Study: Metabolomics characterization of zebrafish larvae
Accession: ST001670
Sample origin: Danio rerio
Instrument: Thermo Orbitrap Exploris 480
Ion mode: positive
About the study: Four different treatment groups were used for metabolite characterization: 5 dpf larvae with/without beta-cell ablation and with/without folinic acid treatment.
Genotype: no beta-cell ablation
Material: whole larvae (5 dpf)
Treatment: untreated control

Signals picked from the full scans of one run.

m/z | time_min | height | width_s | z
815.696 | 3.67 | 9.9e4 | 17 | -
544.339 | 3.69 | 5.5e5 | 20 | -
798.565 | 3.69 | 1.3e5 | 13 | -
464.314 | 3.69 | 1.2e5 | 7 | -
178.086 | 3.69 | 1.0e5 | 12 | -
467.333 | 3.69 | 9.9e4 | 10 | -
527.296 | 3.70 | 4.4e5 | 22 | -
452.314 | 3.70 | 1.7e5 | 7 | -
399.786 | 3.70 | 8.4e4 | 14 | -
94.729 | 3.71 | 2.0e5 | 7 | -
537.375 | 3.71 | 1.3e5 | 9 | -
466.330 | 3.72 | 3.4e5 | 10 | -
852.595 | 3.72 | 2.0e5 | 8 | -
528.308 | 3.72 | 1.7e5 | 19 | -
94.840 | 3.72 | 1.1e5 | 3 | -
788.667 | 3.72 | 1.0e5 | 34 | 1
91.838 | 3.72 | 9.8e4 | 5 | -
539.391 | 3.77 | 2.9e5 | 9 | 1
756.518 | 3.77 | 1.2e5 | 13 | 1
785.558 | 3.77 | 1.2e5 | 10 | 1
552.483 | 3.77 | 8.3e4 | 16 | -
496.358 | 3.78 | 6.9e5 | 6 | -
518.323 | 3.78 | 6.0e5 | 16 | 1
181.038 | 3.79 | 8.5e4 | 15 | -
82.053 | 3.80 | 5.7e5 | 6 | -
94.841 | 3.80 | 1.7e5 | 5 | -
524.319 | 3.80 | 1.6e5 | 6 | -
740.522 | 3.80 | 1.5e5 | 9 | -
872.077 | 3.80 | 9.6e4 | 11 | -
509.460 | 3.80 | 9.3e4 | 22 | -
221.086 | 3.81 | 1.1e5 | 31 | -
873.074 | 3.82 | 9.9e4 | 10 | 1
718.059 | 3.82 | 8.8e4 | 17 | -
508.376 | 3.83 | 2.7e5 | 9 | 1
574.317 | 3.83 | 1.7e5 | 9 | -
502.291 | 3.83 | 8.5e4 | 15 | -
803.542 | 3.84 | 3.8e5 | 31 | -
124.087 | 3.84 | 2.3e5 | 14 | -
548.334 | 3.84 | 1.9e5 | 9 | 1
494.359 | 3.84 | 1.7e5 | 10 | -
342.044 | 3.84 | 8.1e4 | 16 | -
719.058 | 3.86 | 4.1e5 | 18 | -
338.050 | 3.86 | 2.0e5 | 13 | -
500.277 | 3.86 | 2.0e5 | 22 | 1
553.406 | 3.87 | 3.8e5 | 10 | 1
484.436 | 3.87 | 1.9e5 | 9 | 1
506.325 | 3.87 | 1.9e5 | 12 | 1
340.047 | 3.87 | 1.4e5 | 14 | -
876.071 | 3.87 | 8.6e4 | 12 | -
871.078 | 3.87 | 7.9e4 | 13 | -
802.538 | 3.88 | 7.1e5 | 31 | -
508.457 | 3.88 | 2.2e5 | 31 | -
179.041 | 3.88 | 2.0e5 | 18 | -
177.043 | 3.88 | 1.8e5 | 16 | -
721.056 | 3.88 | 1.5e5 | 13 | -
285.047 | 3.88 | 1.2e5 | 14 | -
336.053 | 3.88 | 9.7e4 | 16 | -
492.309 | 3.88 | 9.7e4 | 7 | -
87.625 | 3.88 | 9.4e4 | 9 | -
708.496 | 3.88 | 8.5e4 | 8 | 1
566.418 | 3.88 | 7.9e4 | 9 | -
388.227 | 3.89 | 1.0e5 | 9 | 1
88.076 | 3.91 | 2.4e5 | 53 | -
875.073 | 3.91 | 9.4e4 | 11 | -
707.076 | 3.92 | 2.0e5 | 18 | -
510.391 | 3.93 | 2.3e5 | 8 | -
341.305 | 3.93 | 2.2e5 | 7 | 1
212.092 | 3.93 | 1.7e5 | 9 | -
422.807 | 3.93 | 1.1e5 | 6 | -
606.450 | 3.95 | 7.2e5 | 8 | 1
188.128 | 3.95 | 3.2e5 | 20 | 1
504.307 | 3.95 | 3.0e5 | 7 | 1
478.293 | 3.95 | 2.9e5 | 12 | 1
464.314 | 3.95 | 1.9e5 | 6 | -
334.059 | 3.95 | 1.3e5 | 7 | -
345.087 | 3.96 | 5.9e5 | 8 | -
580.434 | 3.96 | 2.9e5 | 6 | 1
208.097 | 3.96 | 1.5e5 | 7 | -
236.091 | 3.96 | 1.2e5 | 6 | -
538.423 | 3.96 | 1.1e5 | 8 | -
608.391 | 3.96 | 8.5e4 | 10 | -
424.145 | 3.96 | 8.4e4 | 8 | -
121.040 | 3.97 | 1.1e5 | 10 | -
435.814 | 3.97 | 9.4e4 | 9 | -
139.050 | 3.98 | 6.0e5 | 10 | 1
216.123 | 3.98 | 1.9e5 | 21 | -
97.620 | 3.98 | 1.6e5 | 9 | -
165.064 | 3.99 | 4.1e5 | 12 | -
463.128 | 3.99 | 3.0e5 | 11 | 1
194.057 | 3.99 | 1.6e5 | 7 | -
346.090 | 3.99 | 1.3e5 | 7 | -
252.109 | 3.99 | 1.3e5 | 22 | -
151.061 | 3.99 | 1.2e5 | 12 | -
313.274 | 3.99 | 1.2e5 | 8 | -
476.275 | 3.99 | 1.0e5 | 9 | -
314.119 | 3.99 | 8.8e4 | 26 | -
280.152 | 3.99 | 8.6e4 | 8 | -
94.952 | 3.99 | 8.1e4 | 8 | -
90.057 | 3.99 | 8.0e4 | 23 | -
94.729 | 4.00 | 7.2e5 | 22 | -
169.043 | 4.00 | 6.7e5 | 20 | 1
252.073 | 4.00 | 4.8e5 | 35 | 1
170.118 | 4.00 | 4.5e5 | 20 | 1
223.096 | 4.00 | 4.2e5 | 34 | -
94.841 | 4.00 | 3.8e5 | 20 | -
94.727 | 4.00 | 1.5e5 | 21 | -
221.092 | 4.00 | 1.2e5 | 7 | -
206.067 | 4.00 | 1.0e5 | 18 | -
841.556 | 4.00 | 9.0e4 | 14 | -
214.082 | 4.00 | 9.0e4 | 10 | -
344.124 | 4.00 | 8.4e4 | 10 | -
267.157 | 4.01 | 2.3e5 | 8 | -
253.141 | 4.01 | 7.9e4 | 7 | -
468.342 | 4.03 | 1.2e5 | 7 | -
97.731 | 4.03 | 1.1e5 | 8 | -
168.065 | 4.05 | 7.8e5 | 16 | 1
244.081 | 4.05 | 4.1e5 | 10 | 1
234.062 | 4.05 | 2.7e5 | 34 | -
580.361 | 4.05 | 2.1e5 | 8 | 1
736.528 | 4.05 | 1.7e5 | 20 | -
87.625 | 4.05 | 1.0e5 | 5 | -
260.054 | 4.05 | 9.4e4 | 10 | -
322.097 | 4.05 | 8.3e4 | 12 | -
311.110 | 4.07 | 1.1e5 | 20 | -
812.520 | 4.08 | 5.1e5 | 70 | -
440.314 | 4.08 | 1.7e5 | 6 | -
874.537 | 4.08 | 1.6e5 | 13 | 1
826.593 | 4.08 | 1.5e5 | 19 | 1
726.507 | 4.08 | 1.3e5 | 24 | 1
150.055 | 4.09 | 3.0e5 | 16 | -
358.113 | 4.09 | 2.5e5 | 32 | -
403.378 | 4.09 | 1.6e5 | 29 | -
784.549 | 4.09 | 1.3e5 | 25 | -
787.511 | 4.09 | 1.2e5 | 22 | -
92.948 | 4.09 | 1.1e5 | 6 | -
243.134 | 4.10 | 1.3e5 | 24 | -
87.625 | 4.10 | 9.9e4 | 8 | -
92.062 | 4.10 | 9.1e4 | 3 | -
316.065 | 4.10 | 8.9e4 | 13 | -
737.531 | 4.10 | 7.7e4 | 17 | -
196.064 | 4.12 | 1.0e5 | 13 | -
512.371 | 4.13 | 4.8e5 | 8 | 1
387.112 | 4.14 | 7.7e4 | 20 | -
752.522 | 4.15 | 6.3e5 | 27 | -
786.507 | 4.15 | 2.4e5 | 27 | -
420.405 | 4.16 | 1.9e5 | 28 | -
89.396 | 4.16 | 1.1e5 | 10 | -
82.053 | 4.17 | 5.1e5 | 14 | 1
194.097 | 4.18 | 1.7e5 | 24 | -
753.526 | 4.20 | 3.0e5 | 26 | -
196.104 | 4.21 | 9.8e4 | 21 | -
858.505 | 4.22 | 1.2e5 | 16 | 1
89.396 | 4.23 | 1.6e5 | 4 | -
407.119 | 4.23 | 1.3e5 | 24 | -
93.059 | 4.23 | 1.1e5 | 3 | -
197.096 | 4.23 | 1.1e5 | 20 | -
97.843 | 4.23 | 9.0e4 | 12 | -
87.625 | 4.24 | 9.3e4 | 5 | -
82.053 | 4.25 | 4.7e5 | 5 | -
202.180 | 4.25 | 1.7e5 | 31 | -
97.620 | 4.29 | 7.9e5 | 14 | -
97.731 | 4.29 | 4.5e5 | 27 | -
97.618 | 4.29 | 1.9e5 | 27 | -
878.480 | 4.29 | 1.7e5 | 16 | 1
93.059 | 4.29 | 1.3e5 | 16 | -
97.729 | 4.29 | 1.0e5 | 17 | -
97.843 | 4.29 | 9.7e4 | 8 | -
86.505 | 4.29 | 9.3e4 | 15 | -
663.454 | 4.29 | 8.7e4 | 77 | -
879.461 | 4.29 | 8.6e4 | 16 | -
702.213 | 4.30 | 8.8e4 | 22 | -
566.499 | 4.33 | 7.9e4 | 29 | -
79.029 | 4.34 | 1.2e5 | 170 | -
261.127 | 4.37 | 4.7e5 | 53 | 1
87.625 | 4.37 | 7.8e4 | 5 | -
180.088 | 4.38 | 3.4e5 | 22 | -
763.547 | 4.38 | 3.3e5 | 31 | -
92.948 | 4.38 | 2.7e5 | 20 | -
750.542 | 4.38 | 2.4e5 | 30 | -
97.843 | 4.38 | 1.1e5 | 5 | -
94.953 | 4.38 | 9.9e4 | 18 | -
824.523 | 4.38 | 9.1e4 | 21 | 1
340.103 | 4.38 | 8.8e4 | 11 | -
720.526 | 4.39 | 9.1e4 | 42 | -
236.053 | 4.39 | 8.7e4 | 10 | -
675.543 | 4.40 | 5.7e5 | 28 | 1
866.570 | 4.40 | 3.8e5 | 24 | 1
762.544 | 4.41 | 7.8e5 | 24 | -
878.458 | 4.41 | 1.5e5 | 28 | -
193.060 | 4.41 | 1.1e5 | 9 | -
479.345 | 4.41 | 7.9e4 | 26 | -
82.053 | 4.42 | 5.5e5 | 26 | -
531.170 | 4.42 | 4.2e5 | 18 | 1
236.062 | 4.42 | 4.1e5 | 28 | -
296.077 | 4.42 | 2.6e5 | 31 | -
728.523 | 4.42 | 1.9e5 | 41 | -
236.057 | 4.42 | 1.1e5 | 3 | -
74.025 | 4.42 | 9.2e4 | 9 | -
87.625 | 4.42 | 7.8e4 | 10 | -
236.090 | 4.43 | 3.9e5 | 23 | -
236.098 | 4.43 | 1.8e5 | 22 | -
278.068 | 4.43 | 1.6e5 | 30 | -
734.540 | 4.43 | 1.2e5 | 15 | -
277.104 | 4.43 | 1.1e5 | 22 | -
327.141 | 4.44 | 3.4e5 | 33 | -
209.086 | 4.47 | 1.1e5 | 26 | -
650.897 | 4.47 | 9.4e4 | 7 | -
219.070 | 4.48 | 1.6e5 | 17 | -
224.057 | 4.48 | 1.4e5 | 50 | -
370.099 | 4.48 | 1.1e5 | 11 | -
191.184 | 4.48 | 8.1e4 | 18 | -
254.088 | 4.50 | 6.2e5 | 29 | -
334.055 | 4.50 | 3.2e5 | 33 | -
92.948 | 4.50 | 2.1e5 | 6 | -
751.544 | 4.50 | 1.2e5 | 26 | -
314.129 | 4.50 | 1.0e5 | 28 | -
296.127 | 4.51 | 1.3e5 | 22 | -
94.953 | 4.52 | 1.1e5 | 11 | -
789.568 | 4.52 | 1.1e5 | 12 | -
93.059 | 4.52 | 1.0e5 | 14 | -
847.568 | 4.52 | 9.9e4 | 24 | -
190.180 | 4.53 | 5.6e5 | 23 | -
332.331 | 4.53 | 1.7e5 | 26 | -
298.105 | 4.55 | 5.9e5 | 29 | -
296.116 | 4.55 | 2.8e5 | 27 | -
614.176 | 4.55 | 1.1e5 | 22 | -
804.455 | 4.55 | 9.0e4 | 8 | -
226.150 | 4.56 | 2.7e5 | 5 | -
210.062 | 4.56 | 1.7e5 | 26 | -
174.149 | 4.56 | 9.1e4 | 11 | -
258.060 | 4.57 | 3.3e5 | 24 | -
846.564 | 4.57 | 1.9e5 | 24 | -
801.553 | 4.57 | 9.4e4 | 21 | -
345.075 | 4.57 | 8.2e4 | 16 | -
680.480 | 4.57 | 8.2e4 | 46 | -
238.083 | 4.58 | 4.0e5 | 26 | 1
613.173 | 4.58 | 2.8e5 | 28 | -
236.058 | 4.58 | 1.4e5 | 19 | -
296.070 | 4.58 | 1.1e5 | 5 | -
690.513 | 4.58 | 8.9e4 | 45 | -
813.526 | 4.59 | 2.8e5 | 49 | -
89.507 | 4.59 | 2.0e5 | 20 | -
92.948 | 4.59 | 1.4e5 | 6 | -
86.505 | 4.59 | 1.1e5 | 10 | -
92.398 | 4.59 | 8.5e4 | 9 | -
788.563 | 4.60 | 1.4e5 | 30 | -
328.089 | 4.60 | 8.1e4 | 26 | -
80.037 | 4.64 | 2.0e5 | 150 | -
729.526 | 4.64 | 1.0e5 | 38 | -
86.840 | 4.64 | 8.8e4 | 16 | -
736.490 | 4.64 | 8.3e4 | 28 | -
92.286 | 4.65 | 2.1e5 | 12 | -
89.620 | 4.65 | 8.7e4 | 12 | -
278.073 | 4.65 | 8.7e4 | 16 | -
153.084 | 4.66 | 9.3e4 | 13 | -
86.505 | 4.67 | 9.6e4 | 5 | -
224.078 | 4.68 | 6.0e5 | 25 | 1
89.396 | 4.68 | 4.7e5 | 41 | -
198.059 | 4.68 | 3.1e5 | 20 | -
763.510 | 4.68 | 2.6e5 | 35 | -
817.557 | 4.68 | 2.2e5 | 29 | -
89.507 | 4.68 | 2.2e5 | 6 | -
608.465 | 4.68 | 1.5e5 | 18 | -
354.152 | 4.68 | 1.4e5 | 11 | -
82.048 | 4.68 | 1.2e5 | 8 | -
92.398 | 4.68 | 1.2e5 | 5 | -
94.953 | 4.68 | 1.1e5 | 5 | -
634.481 | 4.68 | 1.0e5 | 23 | -
868.583 | 4.68 | 8.5e4 | 10 | -
702.563 | 4.68 | 8.2e4 | 20 | -
191.048 | 4.70 | 2.3e5 | 20 | -
341.157 | 4.70 | 2.1e5 | 35 | -
322.097 | 4.70 | 8.0e4 | 16 | -
86.729 | 4.71 | 2.3e5 | 14 | -
92.398 | 4.71 | 1.5e5 | 3 | -
112.059 | 4.71 | 9.5e4 | 40 | -
86.505 | 4.71 | 8.0e4 | 3 | -
211.095 | 4.74 | 1.6e5 | 22 | -
202.107 | 4.75 | 2.0e5 | 25 | -
86.840 | 4.75 | 1.1e5 | 7 | -
816.553 | 4.76 | 3.5e5 | 34 | -
804.517 | 4.77 | 2.5e5 | 11 | -
89.507 | 4.77 | 2.0e5 | 16 | -
701.559 | 4.77 | 1.6e5 | 29 | -
265.075 | 4.77 | 1.4e5 | 23 | -
97.844 | 4.77 | 1.0e5 | 11 | -
676.500 | 4.77 | 8.0e4 | 54 | -
94.953 | 4.77 | 8.0e4 | 7 | -
351.112 | 4.78 | 4.7e5 | 35 | 1
274.274 | 4.78 | 1.2e5 | 14 | -
738.544 | 4.78 | 1.1e5 | 31 | 1
274.176 | 4.78 | 9.7e4 | 23 | -
842.569 | 4.78 | 8.9e4 | 18 | -
839.541 | 4.79 | 7.4e5 | 34 | -
689.560 | 4.79 | 5.0e5 | 24 | -
762.506 | 4.79 | 4.2e5 | 41 | -
86.840 | 4.79 | 1.3e5 | 4 | -
174.112 | 4.79 | 1.1e5 | 12 | -
882.591 | 4.81 | 6.8e5 | 35 | -
89.620 | 4.81 | 2.0e5 | 5 | -
478.446 | 4.81 | 1.1e5 | 24 | -
735.579 | 4.81 | 1.1e5 | 24 | -
804.652 | 4.81 | 8.0e4 | 32 | -
734.577 | 4.85 | 2.5e5 | 24 | -
690.563 | 4.85 | 2.2e5 | 20 | -
883.596 | 4.85 | 2.0e5 | 39 | -
156.102 | 4.86 | 1.2e5 | 14 | -
97.844 | 4.86 | 9.8e4 | 14 | -
678.507 | 4.87 | 1.8e5 | 29 | 1
830.490 | 4.87 | 1.2e5 | 7 | -
89.731 | 4.88 | 1.3e5 | 10 | -
265.155 | 4.90 | 2.7e5 | 16 | -
89.620 | 4.90 | 2.6e5 | 5 | -
161.092 | 4.90 | 1.3e5 | 18 | -
270.106 | 4.90 | 1.1e5 | 56 | -
178.107 | 4.91 | 2.4e5 | 23 | -
292.264 | 4.92 | 1.6e5 | 13 | 1
310.274 | 4.93 | 6.7e5 | 13 | 1
326.075 | 4.93 | 3.8e5 | 31 | 1
830.530 | 4.93 | 3.3e5 | 10 | -
89.620 | 4.93 | 3.3e5 | 4 | -
840.544 | 4.93 | 2.5e5 | 30 | -
143.081 | 4.93 | 2.4e5 | 21 | -
873.584 | 4.93 | 1.7e5 | 31 | -
92.284 | 4.93 | 1.6e5 | 31 | -
89.731 | 4.93 | 1.5e5 | 4 | -
235.119 | 4.93 | 1.3e5 | 22 | -
240.109 | 4.93 | 1.3e5 | 26 | -
78.176 | 4.93 | 9.9e4 | 13 | -
479.847 | 4.94 | 7.7e4 | 11 | -
82.053 | 4.95 | 4.8e5 | 12 | -
166.072 | 4.98 | 2.3e5 | 18 | -
718.583 | 4.99 | 1.9e5 | 35 | -
295.165 | 4.99 | 1.8e5 | 23 | 1
298.096 | 4.99 | 1.1e5 | 23 | -
304.102 | 5.00 | 2.6e5 | 29 | 1
830.465 | 5.00 | 1.3e5 | 30 | -
78.176 | 5.00 | 1.2e5 | 4 | -
326.146 | 5.00 | 1.1e5 | 23 | -
282.191 | 5.01 | 1.4e5 | 13 | -
281.107 | 5.01 | 1.0e5 | 28 | -
334.125 | 5.03 | 1.6e5 | 31 | -
286.201 | 5.03 | 9.4e4 | 44 | -
239.248 | 5.06 | 1.0e5 | 16 | -
340.173 | 5.07 | 4.1e5 | 20 | 1
562.343 | 5.07 | 1.4e5 | 17 | 1
888.623 | 5.07 | 1.0e5 | 29 | 1
92.286 | 5.08 | 7.2e5 | 33 | -
872.580 | 5.08 | 2.7e5 | 37 | -
806.668 | 5.08 | 1.0e5 | 9 | -
719.582 | 5.08 | 8.6e4 | 23 | -
764.559 | 5.09 | 7.9e5 | 45 | 1
136.062 | 5.09 | 6.5e5 | 22 | -
92.398 | 5.09 | 3.9e5 | 32 | -
259.220 | 5.09 | 1.8e5 | 18 | -
705.527 | 5.09 | 1.7e5 | 42 | -
831.470 | 5.09 | 8.6e4 | 24 | -
806.490 | 5.10 | 8.7e4 | 3 | -
300.290 | 5.14 | 4.6e5 | 15 | 1
830.530 | 5.14 | 3.3e5 | 10 | -
282.279 | 5.14 | 2.5e5 | 15 | -
781.522 | 5.14 | 1.6e5 | 4 | -
101.071 | 5.14 | 1.5e5 | 7 | -
145.060 | 5.15 | 1.7e5 | 18 | -
137.039 | 5.16 | 1.5e5 | 7 | -
272.100 | 5.17 | 1.1e5 | 12 | -
540.331 | 5.17 | 1.1e5 | 19 | -
719.572 | 5.19 | 1.2e5 | 14 | -
864.554 | 5.19 | 9.0e4 | 27 | -
606.871 | 5.19 | 8.9e4 | 25 | -
562.845 | 5.19 | 8.9e4 | 9 | -
584.859 | 5.19 | 8.4e4 | 18 | -
145.067 | 5.19 | 7.9e4 | 15 | -
137.053 | 5.20 | 2.0e5 | 20 | -
182.104 | 5.20 | 1.2e5 | 14 | -
540.832 | 5.20 | 9.6e4 | 6 | -
282.103 | 5.21 | 1.1e5 | 16 | -
704.523 | 5.24 | 4.0e5 | 44 | -
319.246 | 5.24 | 8.6e4 | 20 | -
291.094 | 5.24 | 8.5e4 | 16 | -
145.053 | 5.25 | 6.0e5 | 20 | -
168.033 | 5.25 | 2.9e5 | 16 | -
175.002 | 5.25 | 1.2e5 | 14 | -
88.062 | 5.25 | 8.8e4 | 14 | -
508.366 | 5.25 | 8.6e4 | 22 | -
138.043 | 5.26 | 3.8e5 | 19 | -
168.088 | 5.26 | 7.9e4 | 18 | -
182.048 | 5.27 | 1.8e5 | 14 | -
606.370 | 5.27 | 1.5e5 | 22 | -
650.395 | 5.27 | 1.3e5 | 32 | -
282.089 | 5.28 | 5.5e5 | 14 | -
202.144 | 5.28 | 9.6e4 | 24 | -
146.058 | 5.28 | 9.1e4 | 16 | -
281.086 | 5.28 | 7.8e4 | 12 | -
628.383 | 5.29 | 1.2e5 | 31 | 2
82.053 | 5.31 | 5.8e5 | 26 | -
316.223 | 5.31 | 2.6e5 | 17 | -
716.523 | 5.31 | 2.2e5 | 33 | -
193.163 | 5.31 | 9.5e4 | 12 | -
137.051 | 5.32 | 2.0e5 | 15 | -
